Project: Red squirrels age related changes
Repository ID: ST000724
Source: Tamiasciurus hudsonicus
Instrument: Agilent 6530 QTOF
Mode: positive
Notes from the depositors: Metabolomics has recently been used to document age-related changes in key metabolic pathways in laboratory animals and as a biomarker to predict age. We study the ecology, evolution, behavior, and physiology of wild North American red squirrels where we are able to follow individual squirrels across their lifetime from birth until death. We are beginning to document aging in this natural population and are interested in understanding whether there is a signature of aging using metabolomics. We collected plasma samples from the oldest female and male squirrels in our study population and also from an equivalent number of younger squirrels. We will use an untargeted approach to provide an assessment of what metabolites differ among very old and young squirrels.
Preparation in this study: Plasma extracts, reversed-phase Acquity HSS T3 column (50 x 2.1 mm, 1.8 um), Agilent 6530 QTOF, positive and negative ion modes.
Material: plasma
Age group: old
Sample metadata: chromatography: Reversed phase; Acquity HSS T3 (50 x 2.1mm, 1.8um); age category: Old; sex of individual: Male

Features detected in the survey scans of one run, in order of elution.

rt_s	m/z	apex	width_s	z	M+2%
133	144.065	1.2e4	7	-	-
134	136.075	5.5e3	9	-	-
134	94.065	5.3e3	8	1	-
134	163.086	3.6e3	10	-	-
134	231.074	3.5e3	9	-	-
135	289.090	5.3e3	14	1	-
137	101.060	4.7e3	9	-	-
137	141.053	3.4e3	8	-	-
138	322.123	1.4e4	6	1	8
138	153.065	1.2e4	4	-	-
139	182.985	4.5e3	46	-	-
140	151.096	6.6e3	6	-	-
140	267.099	3.7e3	12	1	-
142	247.129	9.1e3	7	1	-
144	84.960	5.5e3	44	-	-
146	172.977	7.2e3	36	-	-
146	125.986	1.4e4	45	-	-
147	74.024	1.7e4	5	-	-
152	148.043	3.8e3	8	-	-
153	247.093	9.1e3	6	1	-
154	534.165	7.1e3	6	1	-
154	331.132	5.0e3	8	1	-
154	146.083	1.3e4	9	-	-
154	103.022	1.1e4	8	1	-
154	100.081	3.2e3	8	-	-
155	210.016	5.3e3	8	1	-
155	298.080	4.0e3	5	-	-
156	239.048	5.3e3	9	-	-
157	374.095	3.2e3	10	-	-
158	125.953	1.3e4	10	-	-
163	132.101	7.4e3	44	-	-
163	97.970	3.2e3	57	-	-
164	202.143	7.3e3	5	-	-
165	86.096	3.3e3	37	-	-
166	230.096	4.5e3	9	-	-
166	203.077	4.5e3	8	-	-
168	118.086	6.0e3	54	-	-
169	171.063	3.3e3	6	-	-
171	366.125	5.3e3	7	1	-
171	127.050	3.4e3	4	-	-
172	141.958	1.9e4	58	-	-
172	158.002	4.2e3	23	-	-
173	250.095	3.8e3	5	-	-
173	157.084	3.7e3	9	-	-
173	242.071	5.3e3	6	-	-
174	225.043	1.1e4	5	1	-
174	207.033	5.3e3	8	-	-
174	135.012	5.2e3	5	-	-
174	311.122	3.8e3	5	1	-
175	182.984	4.7e3	58	-	-
177	328.140	4.1e3	8	1	-
179	207.087	3.2e3	12	-	-
179	141.052	5.2e3	13	-	-
181	185.078	1.1e4	8	-	-
181	127.075	4.4e3	8	-	-
182	158.081	6.4e3	11	-	-
182	182.079	3.2e3	9	-	-
183	180.063	8.6e3	11	-	-
185	146.117	5.4e3	7	-	-
185	261.124	4.1e3	5	1	-
185	202.144	1.6e4	7	-	-
189	158.014	4.0e3	5	-	-
190	171.063	4.5e3	6	-	-
193	88.022	5.2e3	9	-	-
193	178.092	4.5e3	6	-	-
193	140.050	2.0e4	9	-	-
193	116.053	1.2e4	10	1	-
193	200.072	6.5e3	7	-	-
194	204.013	4.8e3	11	-	-
199	144.101	4.2e3	8	-	-
202	126.975	3.2e3	43	-	-
203	129.537	4.6e3	8	-	-
203	461.210	1.1e4	4	1	6
204	291.098	8.6e3	5	1	-
204	216.067	7.1e3	6	-	-
204	194.095	3.7e3	4	-	-
205	245.092	4.2e3	6	-	-
210	261.102	4.5e3	6	-	-
210	196.061	4.4e3	5	-	-
212	231.084	4.1e3	5	-	-
212	157.083	2.1e4	6	1	-
213	146.117	5.8e3	6	-	-
215	311.161	3.8e3	5	-	-
216	101.060	6.9e3	8	-	-
216	113.524	3.3e3	4	-	-
217	129.055	1.9e4	8	-	-
217	111.044	1.3e4	8	1	-
217	147.065	6.5e3	3	-	-
220	161.086	6.8e3	8	-	-
220	195.123	6.0e3	8	-	-
220	243.054	5.0e3	9	1	45
220	133.080	4.9e3	7	-	-
220	399.213	7.7e3	4	1	37
220	143.071	5.4e3	7	-	-
220	196.099	4.9e3	8	-	-
221	159.092	1.8e4	7	-	-
221	144.080	8.2e3	7	-	-
221	433.166	3.8e3	7	-	-
221	131.066	3.2e3	9	-	-
221	146.061	1.7e4	7	-	-
